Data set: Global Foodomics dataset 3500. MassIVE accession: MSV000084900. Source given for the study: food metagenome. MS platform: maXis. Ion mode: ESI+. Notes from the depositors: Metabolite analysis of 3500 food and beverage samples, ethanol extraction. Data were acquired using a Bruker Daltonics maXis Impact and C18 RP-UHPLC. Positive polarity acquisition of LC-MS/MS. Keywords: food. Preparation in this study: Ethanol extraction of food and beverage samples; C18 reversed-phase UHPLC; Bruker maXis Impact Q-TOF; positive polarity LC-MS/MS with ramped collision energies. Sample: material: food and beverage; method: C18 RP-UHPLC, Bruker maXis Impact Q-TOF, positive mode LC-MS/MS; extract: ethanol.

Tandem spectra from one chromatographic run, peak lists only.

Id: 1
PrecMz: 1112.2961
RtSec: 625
mz_values: [89.062, 133.088, 144.079, 166.093, 177.114, 188.107, 239.151, 245.231, 263.241, 307.266, 308.270, 309.278, 351.290, 680.443, 680.944, 1053.617, 1054.620, 1108.771, 1109.316, 1109.821, 1110.319, 1112.297]
intensity_values: [43, 141, 36, 47, 45, 45, 31, 88, 146, 999, 226, 73, 30, 41, 29, 80, 60, 32, 35, 52, 54, 415]

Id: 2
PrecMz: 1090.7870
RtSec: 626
mz_values: [89.062, 133.088, 144.079, 166.092, 177.114, 188.105, 210.117, 245.229, 263.240, 264.245, 307.267, 308.270, 309.278, 351.294, 658.423, 658.928, 1009.588, 1010.590, 1087.761, 1087.807, 1088.301, 1090.787]
intensity_values: [40, 127, 46, 57, 67, 36, 31, 60, 117, 32, 999, 205, 72, 32, 50, 50, 84, 46, 30, 40, 34, 343]

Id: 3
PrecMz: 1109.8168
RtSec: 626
mz_values: [89.062, 133.088, 166.093, 177.114, 188.105, 221.143, 245.229, 263.239, 264.241, 283.181, 289.258, 307.267, 308.270, 309.278, 351.295, 680.443, 680.946, 1053.613, 1054.616, 1107.778, 1108.106, 1109.821]
intensity_values: [46, 161, 27, 93, 46, 30, 75, 139, 28, 27, 26, 999, 239, 60, 47, 50, 42, 68, 53, 33, 43, 30]

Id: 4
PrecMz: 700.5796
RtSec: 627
mz_values: [165.093, 184.076, 236.241, 252.272, 264.272, 265.275, 270.319, 282.284, 283.286, 490.502, 502.503, 503.505, 504.521, 520.515, 521.517, 682.568, 683.573]
intensity_values: [99, 82, 27, 91, 999, 218, 20, 140, 27, 24, 70, 22, 30, 205, 64, 82, 47]

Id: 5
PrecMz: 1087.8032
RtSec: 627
mz_values: [89.061, 133.088, 144.082, 166.092, 177.114, 188.105, 195.124, 221.141, 239.152, 245.228, 263.240, 264.243, 283.177, 307.267, 308.270, 309.279, 351.296, 658.429, 658.933, 1009.589, 1010.593, 1087.804]
intensity_values: [36, 147, 25, 31, 72, 47, 29, 30, 28, 58, 125, 27, 26, 999, 223, 59, 27, 39, 34, 103, 43, 32]

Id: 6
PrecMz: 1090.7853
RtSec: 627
mz_values: [89.061, 133.087, 144.078, 166.092, 177.114, 188.106, 210.120, 245.229, 263.239, 264.244, 283.178, 307.266, 308.270, 309.281, 658.425, 658.931, 1009.589, 1010.588, 1087.424, 1087.794, 1088.307, 1090.785]
intensity_values: [70, 139, 37, 48, 84, 37, 32, 70, 153, 40, 37, 999, 240, 73, 54, 51, 114, 74, 42, 49, 43, 382]

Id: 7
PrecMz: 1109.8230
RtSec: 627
mz_values: [89.062, 133.088, 144.079, 166.091, 177.114, 188.106, 195.127, 245.229, 263.240, 264.244, 289.256, 307.267, 308.270, 309.281, 351.293, 680.437, 680.939, 1053.613, 1054.613, 1106.830, 1108.098, 1109.817]
intensity_values: [56, 134, 34, 34, 70, 58, 32, 62, 123, 27, 37, 999, 192, 54, 36, 37, 36, 77, 39, 27, 45, 42]

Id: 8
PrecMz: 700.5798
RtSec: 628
mz_values: [165.093, 166.097, 184.076, 236.240, 252.271, 264.272, 265.275, 266.278, 270.318, 282.283, 283.286, 307.267, 490.504, 502.508, 503.510, 504.515, 520.516, 521.513, 682.568, 683.574]
intensity_values: [267, 30, 229, 31, 107, 999, 261, 38, 78, 160, 25, 31, 41, 54, 21, 21, 154, 69, 48, 36]

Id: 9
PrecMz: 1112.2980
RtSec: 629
mz_values: [89.063, 133.087, 144.079, 166.092, 177.114, 188.107, 210.119, 245.229, 263.239, 264.242, 307.266, 308.271, 309.282, 351.291, 680.443, 680.941, 1053.618, 1054.615, 1109.310, 1109.823, 1110.316, 1112.299]
intensity_values: [38, 112, 48, 49, 83, 48, 47, 52, 119, 31, 999, 224, 69, 33, 53, 32, 85, 54, 31, 46, 31, 422]

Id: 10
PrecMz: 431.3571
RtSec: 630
mz_values: [137.062, 149.098, 151.077, 163.114, 164.085, 165.057, 165.093, 166.097, 167.072, 168.075, 177.094, 179.072, 179.109, 189.093, 191.108, 193.088, 203.109, 205.124, 207.104, 219.140, 221.120, 431.360]
intensity_values: [136, 72, 376, 80, 149, 227, 999, 88, 916, 103, 165, 100, 86, 106, 107, 159, 112, 146, 134, 76, 66, 168]

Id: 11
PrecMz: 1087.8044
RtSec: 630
mz_values: [89.061, 133.087, 144.078, 166.090, 177.115, 210.120, 221.141, 239.150, 245.229, 263.240, 264.243, 281.250, 283.178, 307.266, 308.271, 309.277, 351.292, 658.424, 658.929, 1009.586, 1010.589, 1087.802]
intensity_values: [33, 141, 38, 42, 83, 25, 27, 28, 86, 122, 31, 39, 30, 999, 227, 52, 31, 58, 42, 88, 44, 54]

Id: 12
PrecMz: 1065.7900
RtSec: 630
mz_values: [89.061, 123.119, 133.087, 144.078, 149.137, 177.115, 195.125, 239.151, 245.229, 263.240, 283.180, 289.257, 307.266, 308.270, 309.281, 327.203, 351.295, 636.410, 636.914, 965.565, 1063.739, 1064.076]
intensity_values: [50, 26, 128, 24, 22, 71, 43, 53, 75, 110, 29, 31, 999, 244, 52, 32, 32, 22, 32, 59, 50, 79]

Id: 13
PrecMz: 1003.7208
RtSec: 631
mz_values: [89.062, 95.088, 133.088, 177.115, 195.126, 239.151, 245.230, 263.239, 264.241, 283.176, 289.253, 307.267, 308.269, 309.278, 311.297, 325.278, 327.204, 333.285, 351.296, 657.379, 946.667, 947.005]
intensity_values: [37, 23, 166, 54, 54, 75, 61, 143, 29, 36, 25, 999, 245, 60, 40, 28, 33, 26, 40, 25, 33, 29]

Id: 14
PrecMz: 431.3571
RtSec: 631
mz_values: [137.061, 149.098, 151.078, 161.061, 164.085, 165.057, 165.093, 166.096, 167.072, 168.076, 177.093, 179.073, 179.109, 189.093, 191.109, 193.088, 203.109, 205.125, 207.103, 221.120, 429.376, 431.357]
intensity_values: [171, 71, 394, 74, 149, 265, 999, 113, 949, 97, 165, 100, 74, 121, 119, 190, 112, 132, 172, 75, 81, 175]

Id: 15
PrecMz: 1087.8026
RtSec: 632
mz_values: [89.062, 133.087, 144.077, 166.093, 177.114, 188.105, 195.125, 232.132, 239.152, 245.229, 263.239, 264.244, 283.179, 289.256, 307.267, 308.269, 309.279, 351.293, 658.424, 833.478, 1009.583, 1010.592]
intensity_values: [41, 148, 30, 42, 80, 33, 47, 23, 39, 83, 133, 32, 26, 24, 999, 195, 48, 34, 50, 25, 90, 41]

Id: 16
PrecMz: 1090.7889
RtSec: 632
mz_values: [89.063, 133.088, 144.078, 166.091, 177.114, 188.104, 195.125, 245.229, 263.240, 283.174, 307.266, 308.271, 309.278, 351.292, 658.428, 658.930, 1009.586, 1010.594, 1087.765, 1088.309, 1088.805, 1090.786]
intensity_values: [44, 122, 34, 36, 77, 48, 31, 75, 135, 29, 999, 258, 62, 28, 48, 43, 131, 65, 46, 48, 29, 406]

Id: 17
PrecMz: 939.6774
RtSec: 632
mz_values: [89.062, 133.087, 165.093, 177.115, 195.126, 239.150, 245.230, 263.241, 283.181, 307.267, 308.269, 309.278, 516.446, 517.449, 585.411, 821.622, 822.622, 935.690, 936.195, 936.687, 937.200, 937.695]
intensity_values: [55, 187, 232, 81, 68, 75, 85, 142, 64, 999, 200, 49, 450, 61, 47, 72, 37, 50, 100, 114, 97, 67]

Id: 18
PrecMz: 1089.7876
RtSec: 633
mz_values: [89.061, 133.088, 166.092, 177.115, 188.105, 195.125, 232.135, 239.148, 245.228, 263.240, 264.244, 283.179, 289.255, 307.267, 308.271, 309.276, 658.425, 658.927, 1009.587, 1010.591, 1087.806, 1089.782]
intensity_values: [51, 134, 43, 77, 38, 40, 30, 42, 75, 127, 40, 46, 36, 999, 260, 75, 77, 57, 127, 53, 49, 361]

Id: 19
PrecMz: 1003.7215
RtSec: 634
mz_values: [89.063, 133.088, 137.136, 161.134, 177.115, 195.126, 239.150, 245.228, 246.233, 263.239, 264.242, 283.179, 307.267, 308.270, 309.281, 311.301, 327.204, 333.284, 351.296, 371.232, 657.375, 946.674]
intensity_values: [33, 177, 24, 21, 90, 52, 72, 65, 22, 171, 33, 47, 999, 247, 97, 52, 33, 26, 41, 24, 23, 25]

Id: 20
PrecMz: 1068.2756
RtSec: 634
mz_values: [89.062, 133.088, 166.092, 177.114, 188.106, 195.125, 239.151, 245.230, 263.240, 289.256, 307.267, 308.270, 309.278, 351.293, 636.415, 636.914, 965.557, 966.569, 1064.074, 1064.412, 1064.742, 1068.271]
intensity_values: [48, 127, 30, 76, 39, 37, 40, 67, 147, 30, 999, 207, 66, 33, 43, 32, 85, 40, 31, 44, 61, 287]

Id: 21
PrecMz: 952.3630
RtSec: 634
mz_values: [89.062, 95.088, 133.088, 147.117, 165.093, 177.114, 195.124, 239.152, 245.229, 263.239, 264.245, 283.178, 307.267, 308.270, 309.277, 327.205, 351.294, 516.445, 541.375, 585.397, 745.425, 750.459]
intensity_values: [65, 33, 198, 26, 34, 77, 121, 71, 103, 162, 32, 70, 999, 254, 50, 28, 26, 37, 38, 38, 31, 28]

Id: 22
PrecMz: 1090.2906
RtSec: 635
mz_values: [89.062, 133.088, 144.078, 166.092, 177.114, 188.106, 195.125, 239.151, 245.229, 263.240, 264.242, 283.180, 307.266, 308.270, 309.277, 351.291, 658.425, 658.928, 1009.586, 1010.591, 1087.799, 1090.283]
intensity_values: [33, 122, 37, 37, 70, 36, 27, 34, 68, 137, 33, 37, 999, 243, 62, 26, 62, 55, 110, 68, 53, 428]

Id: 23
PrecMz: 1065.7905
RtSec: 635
mz_values: [89.063, 133.088, 147.119, 151.149, 166.091, 177.114, 195.124, 221.141, 239.152, 245.228, 263.240, 283.179, 289.259, 307.267, 308.270, 309.279, 351.292, 636.419, 965.562, 966.569, 1063.740, 1064.077]
intensity_values: [33, 138, 22, 24, 24, 60, 38, 24, 36, 67, 115, 35, 21, 999, 227, 58, 28, 24, 60, 31, 41, 77]

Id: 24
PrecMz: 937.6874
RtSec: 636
mz_values: [89.062, 95.088, 133.088, 165.092, 177.116, 195.125, 239.153, 245.229, 263.241, 264.244, 283.177, 307.266, 308.269, 309.279, 351.290, 516.450, 585.411, 629.433, 821.616, 865.651, 935.691, 937.693]
intensity_values: [50, 30, 181, 38, 76, 100, 70, 96, 116, 31, 56, 999, 200, 76, 29, 30, 36, 36, 40, 33, 115, 67]

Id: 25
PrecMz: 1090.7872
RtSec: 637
mz_values: [89.062, 133.088, 144.079, 166.093, 177.114, 188.105, 245.229, 263.240, 307.267, 308.269, 309.278, 658.429, 658.927, 659.428, 833.478, 1009.586, 1010.586, 1087.302, 1087.420, 1087.797, 1088.297, 1090.788]
intensity_values: [35, 111, 50, 37, 63, 44, 63, 153, 999, 252, 52, 62, 52, 31, 29, 111, 47, 29, 30, 38, 43, 375]

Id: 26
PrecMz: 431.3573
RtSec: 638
mz_values: [137.061, 151.077, 161.062, 163.114, 164.085, 165.057, 165.093, 166.097, 167.072, 168.075, 175.078, 177.093, 179.072, 179.109, 189.094, 191.109, 193.088, 203.109, 205.125, 207.104, 221.119, 431.358]
intensity_values: [157, 444, 70, 61, 86, 264, 716, 72, 999, 99, 69, 147, 110, 75, 100, 88, 167, 96, 97, 170, 98, 182]

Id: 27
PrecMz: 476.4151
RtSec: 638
mz_values: [151.077, 161.063, 165.056, 165.095, 167.072, 168.076, 175.077, 177.093, 179.070, 179.108, 181.088, 189.093, 193.089, 203.109, 207.104, 217.124, 221.120, 235.137, 413.348, 431.356, 432.360, 433.367]
intensity_values: [300, 49, 233, 107, 999, 127, 50, 61, 102, 62, 83, 70, 270, 94, 283, 95, 111, 99, 90, 849, 310, 47]

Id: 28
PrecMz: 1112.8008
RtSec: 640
mz_values: [89.063, 133.088, 144.081, 166.092, 177.115, 188.105, 210.119, 245.229, 263.239, 264.243, 307.266, 308.270, 309.278, 363.250, 680.441, 680.942, 1053.616, 1054.611, 1109.317, 1109.815, 1110.326, 1112.798]
intensity_values: [40, 125, 39, 59, 80, 34, 33, 87, 134, 36, 999, 230, 79, 36, 59, 39, 105, 54, 40, 48, 33, 361]

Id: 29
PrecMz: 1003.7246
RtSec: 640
mz_values: [89.062, 95.088, 109.104, 133.087, 149.133, 177.114, 195.126, 221.142, 239.152, 245.230, 263.240, 264.242, 283.176, 289.254, 307.267, 308.270, 309.278, 310.284, 311.295, 327.202, 351.294, 371.230]
intensity_values: [74, 28, 27, 150, 23, 73, 52, 28, 48, 79, 128, 23, 36, 29, 999, 171, 74, 32, 42, 36, 29, 25]

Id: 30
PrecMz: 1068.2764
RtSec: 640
mz_values: [89.062, 95.087, 133.088, 177.114, 195.124, 239.150, 245.229, 263.239, 283.178, 307.267, 308.270, 309.276, 351.294, 636.415, 636.914, 965.563, 966.566, 1064.402, 1064.745, 1065.075, 1065.778, 1068.271]
intensity_values: [57, 28, 119, 70, 41, 45, 57, 87, 50, 999, 218, 57, 38, 43, 27, 80, 37, 50, 42, 28, 27, 268]

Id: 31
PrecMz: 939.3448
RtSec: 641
mz_values: [89.062, 133.088, 165.093, 177.114, 195.125, 239.151, 245.230, 263.240, 283.179, 307.267, 308.270, 309.277, 516.447, 517.448, 541.376, 821.617, 935.688, 936.188, 936.688, 936.996, 937.199, 937.695]
intensity_values: [72, 172, 178, 83, 83, 70, 91, 139, 46, 999, 193, 60, 390, 41, 43, 61, 60, 81, 128, 37, 81, 64]

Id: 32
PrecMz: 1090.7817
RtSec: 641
mz_values: [133.088, 144.079, 166.093, 177.114, 188.106, 195.125, 245.230, 263.239, 289.256, 307.266, 308.269, 309.281, 351.292, 658.425, 658.930, 1009.590, 1010.588, 1087.295, 1087.425, 1087.793, 1088.309, 1090.786]
intensity_values: [106, 40, 43, 67, 44, 29, 76, 128, 32, 999, 224, 60, 46, 65, 47, 121, 62, 30, 30, 43, 46, 397]

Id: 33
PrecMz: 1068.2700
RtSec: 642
mz_values: [89.061, 133.087, 144.078, 166.092, 177.113, 195.125, 239.150, 245.229, 263.240, 283.180, 289.257, 307.266, 308.270, 309.277, 351.293, 636.414, 965.568, 966.568, 1064.074, 1064.407, 1064.741, 1068.269]
intensity_values: [41, 125, 35, 37, 59, 28, 36, 57, 112, 34, 30, 999, 210, 70, 35, 32, 76, 32, 49, 48, 48, 288]

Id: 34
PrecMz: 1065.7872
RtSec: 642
mz_values: [89.062, 133.088, 166.092, 177.114, 195.125, 239.152, 245.229, 263.239, 264.244, 283.178, 307.266, 308.270, 309.276, 351.294, 636.418, 636.913, 965.563, 966.566, 1063.735, 1064.069]
intensity_values: [51, 143, 31, 59, 44, 45, 66, 102, 25, 27, 999, 196, 54, 25, 44, 25, 64, 23, 43, 66]

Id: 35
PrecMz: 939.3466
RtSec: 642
mz_values: [89.061, 133.088, 165.093, 177.115, 195.125, 239.152, 245.229, 263.240, 283.176, 307.267, 308.269, 309.279, 516.446, 517.449, 585.404, 821.622, 935.691, 936.187, 936.687, 937.000, 937.193, 937.699]
intensity_values: [55, 183, 168, 73, 111, 72, 71, 138, 59, 999, 227, 50, 347, 55, 38, 56, 67, 88, 132, 40, 108, 68]

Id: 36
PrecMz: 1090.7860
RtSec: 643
mz_values: [89.062, 133.088, 144.080, 166.092, 177.113, 188.106, 210.118, 239.150, 245.228, 263.240, 283.175, 307.267, 308.271, 309.278, 658.424, 658.928, 1009.586, 1010.591, 1087.304, 1087.800, 1088.301, 1090.786]
intensity_values: [57, 167, 43, 36, 51, 46, 27, 28, 67, 142, 35, 999, 217, 63, 54, 37, 127, 63, 35, 47, 31, 366]

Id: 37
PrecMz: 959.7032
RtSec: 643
mz_values: [89.063, 133.088, 165.092, 177.114, 179.109, 195.125, 239.152, 245.228, 263.239, 264.243, 283.179, 307.267, 308.269, 309.281, 311.297, 327.206, 443.392, 444.398, 516.445, 517.453, 957.702, 959.710]
intensity_values: [65, 148, 36, 62, 42, 82, 63, 74, 125, 41, 39, 999, 204, 61, 30, 29, 146, 47, 254, 62, 99, 33]

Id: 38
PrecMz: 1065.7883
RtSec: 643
mz_values: [89.062, 133.088, 144.079, 177.115, 195.125, 221.140, 239.151, 245.230, 263.241, 283.181, 289.255, 307.267, 308.271, 309.279, 327.204, 351.294, 636.412, 636.918, 965.558, 966.557, 1063.734, 1064.072]
intensity_values: [35, 134, 20, 62, 42, 22, 31, 67, 94, 33, 29, 999, 237, 54, 21, 27, 25, 26, 73, 31, 31, 55]

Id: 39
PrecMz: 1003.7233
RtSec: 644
mz_values: [89.062, 133.087, 177.112, 195.124, 239.153, 245.230, 263.239, 264.242, 281.253, 283.179, 283.267, 289.252, 307.267, 308.270, 309.278, 311.298, 327.209, 351.294, 371.233, 1002.221, 1003.737]
intensity_values: [59, 156, 75, 74, 35, 62, 118, 32, 23, 58, 23, 25, 999, 192, 82, 37, 35, 33, 24, 25, 72]

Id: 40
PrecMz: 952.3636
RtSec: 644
mz_values: [89.061, 109.104, 133.088, 135.118, 137.134, 165.094, 177.113, 191.141, 195.126, 239.151, 245.229, 263.239, 264.243, 283.177, 289.254, 307.267, 308.270, 309.278, 327.204, 351.293, 701.399, 821.616]
intensity_values: [64, 27, 205, 30, 31, 35, 65, 29, 79, 82, 86, 144, 26, 43, 26, 999, 225, 64, 29, 37, 30, 27]

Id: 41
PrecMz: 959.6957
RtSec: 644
mz_values: [89.062, 109.103, 133.088, 165.092, 177.114, 179.108, 195.125, 239.152, 245.228, 263.239, 283.178, 307.266, 308.269, 309.278, 311.297, 443.393, 444.396, 516.446, 517.449, 821.624, 957.698, 959.708]
intensity_values: [68, 30, 153, 41, 59, 60, 104, 80, 84, 135, 40, 999, 219, 61, 42, 142, 34, 241, 107, 39, 99, 31]

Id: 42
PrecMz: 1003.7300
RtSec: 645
mz_values: [89.061, 95.088, 133.087, 163.152, 177.116, 195.125, 239.153, 245.229, 263.241, 283.178, 289.253, 307.266, 308.270, 309.278, 311.299, 327.205, 351.296, 371.230, 1001.723, 1003.738]
intensity_values: [30, 22, 130, 25, 68, 35, 47, 72, 136, 61, 20, 999, 196, 66, 41, 30, 27, 20, 24, 71]

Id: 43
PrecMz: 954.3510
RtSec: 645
mz_values: [89.062, 133.088, 149.134, 177.114, 195.125, 239.153, 245.228, 246.231, 263.241, 264.243, 283.178, 307.266, 308.270, 309.279, 443.397, 516.445, 541.378, 585.402, 701.400, 865.652, 951.677, 952.003]
intensity_values: [53, 169, 35, 75, 106, 80, 85, 28, 142, 32, 41, 999, 192, 55, 63, 85, 35, 37, 38, 30, 31, 31]

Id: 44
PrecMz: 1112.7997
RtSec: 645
mz_values: [133.088, 144.078, 166.092, 177.114, 188.106, 195.126, 210.118, 245.229, 263.240, 307.266, 308.270, 309.278, 351.295, 680.442, 680.943, 1053.612, 1054.624, 1109.320, 1109.817, 1110.321, 1110.822, 1112.797]
intensity_values: [143, 40, 60, 68, 58, 32, 32, 83, 138, 999, 263, 67, 37, 59, 55, 114, 47, 45, 48, 46, 49, 368]

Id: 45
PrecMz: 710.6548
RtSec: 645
mz_values: [95.087, 133.090, 165.096, 201.091, 307.265, 308.270, 365.112, 427.345, 444.360, 454.371, 455.377, 469.394, 482.398, 573.488, 693.645, 694.652, 695.667, 708.048, 710.649]
intensity_values: [54, 74, 61, 84, 397, 106, 365, 97, 83, 417, 89, 57, 52, 193, 465, 221, 69, 58, 999]

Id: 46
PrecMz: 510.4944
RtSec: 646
mz_values: [224.239, 225.243, 236.240, 237.242, 238.243, 252.279, 254.249, 256.264, 264.272, 265.275, 282.275, 492.486, 508.585]
intensity_values: [140, 21, 999, 170, 22, 35, 115, 35, 311, 49, 34, 24, 99]

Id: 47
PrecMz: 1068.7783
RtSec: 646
mz_values: [89.062, 133.087, 166.091, 177.115, 188.104, 195.124, 232.132, 239.152, 245.230, 263.240, 283.179, 307.267, 308.270, 309.278, 351.290, 636.412, 636.920, 965.561, 966.570, 1065.077, 1065.796, 1068.773]
intensity_values: [36, 134, 37, 65, 29, 35, 24, 33, 65, 104, 39, 999, 198, 73, 31, 47, 23, 72, 44, 23, 24, 273]

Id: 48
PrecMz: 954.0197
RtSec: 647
mz_values: [89.061, 133.088, 161.135, 165.093, 177.114, 195.125, 239.152, 245.229, 263.240, 283.179, 289.257, 307.266, 308.270, 309.277, 443.392, 516.447, 541.372, 585.403, 701.399, 951.336, 951.677, 952.007]
intensity_values: [52, 189, 31, 46, 83, 130, 70, 111, 155, 52, 33, 999, 220, 52, 51, 99, 33, 39, 42, 57, 45, 35]

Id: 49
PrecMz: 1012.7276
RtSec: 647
mz_values: [89.061, 133.088, 151.149, 177.113, 195.126, 221.141, 239.151, 245.230, 263.240, 264.246, 283.178, 289.256, 307.266, 308.270, 309.280, 311.295, 327.203, 351.293, 865.650, 1010.712]
intensity_values: [44, 176, 20, 74, 40, 21, 66, 71, 143, 27, 60, 24, 999, 225, 80, 30, 53, 32, 21, 26]

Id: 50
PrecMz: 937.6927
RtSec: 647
mz_values: [89.062, 95.088, 133.087, 163.151, 165.094, 175.152, 177.115, 195.125, 239.152, 245.229, 263.241, 283.177, 307.266, 308.270, 309.276, 351.291, 541.376, 821.624, 865.642, 935.689, 936.188, 937.697]
intensity_values: [70, 33, 192, 26, 29, 25, 91, 105, 73, 96, 126, 62, 999, 238, 72, 25, 38, 44, 27, 114, 107, 76]

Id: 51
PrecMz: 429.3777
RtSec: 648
mz_values: [121.067, 135.083, 136.088, 137.060, 137.098, 149.099, 151.076, 163.114, 164.085, 165.059, 165.093, 166.097, 167.073, 175.114, 177.093, 189.093, 191.108, 193.090, 205.125, 219.140, 233.157, 429.377]
intensity_values: [26, 28, 32, 40, 58, 102, 85, 83, 216, 60, 999, 105, 163, 33, 91, 26, 64, 25, 141, 53, 24, 84]

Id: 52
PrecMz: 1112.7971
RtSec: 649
mz_values: [89.062, 133.087, 144.079, 166.093, 177.116, 188.107, 210.119, 232.133, 245.231, 263.240, 283.177, 307.267, 308.269, 309.278, 680.436, 1053.611, 1054.618, 1108.770, 1109.313, 1109.820, 1110.820, 1112.797]
intensity_values: [42, 145, 37, 46, 59, 39, 33, 34, 78, 133, 35, 999, 214, 63, 64, 88, 63, 35, 45, 50, 37, 414]

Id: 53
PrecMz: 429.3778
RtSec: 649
mz_values: [137.062, 137.097, 149.095, 151.078, 152.081, 163.114, 164.083, 164.109, 165.093, 166.096, 167.072, 175.115, 177.094, 187.113, 191.108, 193.088, 203.110, 205.124, 207.104, 219.141, 233.156, 429.379]
intensity_values: [31, 34, 62, 92, 24, 65, 166, 91, 999, 110, 198, 35, 73, 24, 86, 37, 31, 104, 35, 49, 31, 75]

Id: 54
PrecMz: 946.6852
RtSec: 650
mz_values: [89.062, 109.104, 133.087, 165.094, 166.097, 177.114, 195.124, 239.151, 245.229, 263.239, 283.180, 307.266, 308.270, 309.280, 516.447, 517.450, 518.452, 585.407, 821.618, 822.622, 865.648, 944.816]
intensity_values: [55, 37, 145, 485, 64, 67, 85, 73, 66, 148, 48, 999, 200, 45, 950, 337, 64, 33, 54, 34, 32, 232]

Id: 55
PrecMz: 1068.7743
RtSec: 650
mz_values: [89.061, 133.088, 144.080, 166.091, 177.114, 188.106, 221.140, 239.153, 245.229, 263.241, 283.180, 289.255, 307.266, 308.270, 309.278, 351.293, 636.413, 636.915, 965.562, 966.560, 1064.746, 1068.773]
intensity_values: [35, 131, 40, 29, 61, 33, 32, 39, 68, 101, 26, 25, 999, 186, 61, 34, 36, 31, 97, 49, 29, 319]

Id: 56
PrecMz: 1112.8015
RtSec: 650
mz_values: [89.061, 133.088, 144.079, 166.093, 177.114, 188.105, 221.142, 232.130, 245.230, 263.240, 307.266, 308.269, 309.280, 680.443, 680.940, 789.447, 1053.614, 1054.618, 1109.311, 1109.821, 1110.319, 1112.799]
intensity_values: [41, 131, 38, 56, 76, 72, 28, 32, 72, 94, 999, 250, 77, 58, 27, 27, 100, 49, 29, 56, 35, 449]

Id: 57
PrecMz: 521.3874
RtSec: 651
mz_values: [165.093, 191.141, 262.252, 381.335, 383.320, 521.389]
intensity_values: [994, 725, 181, 248, 303, 999]

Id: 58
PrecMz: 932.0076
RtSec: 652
mz_values: [89.062, 95.086, 109.102, 133.088, 137.135, 163.151, 177.114, 195.126, 239.150, 245.229, 263.241, 283.179, 289.255, 307.266, 308.270, 309.278, 577.526, 578.535, 821.617, 865.643, 866.645, 931.994]
intensity_values: [57, 36, 26, 165, 28, 28, 73, 87, 90, 70, 132, 66, 23, 999, 267, 61, 32, 26, 54, 28, 25, 95]

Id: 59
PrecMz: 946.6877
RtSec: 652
mz_values: [89.062, 133.088, 165.093, 166.096, 177.115, 195.124, 239.152, 245.229, 263.240, 264.246, 283.176, 307.267, 308.269, 309.278, 327.203, 516.447, 517.450, 518.450, 541.376, 585.401, 821.623, 944.818]
intensity_values: [53, 128, 527, 74, 57, 88, 59, 72, 127, 29, 62, 944, 191, 45, 31, 999, 299, 43, 32, 35, 46, 210]

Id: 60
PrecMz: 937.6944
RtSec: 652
mz_values: [89.062, 109.103, 123.116, 133.088, 177.115, 195.125, 239.152, 245.228, 263.239, 264.244, 283.177, 307.266, 308.270, 309.279, 351.294, 516.443, 585.402, 821.620, 822.629, 935.683, 936.194, 937.692]
intensity_values: [56, 40, 30, 149, 84, 91, 73, 118, 114, 34, 67, 999, 242, 59, 36, 31, 36, 60, 40, 118, 134, 89]
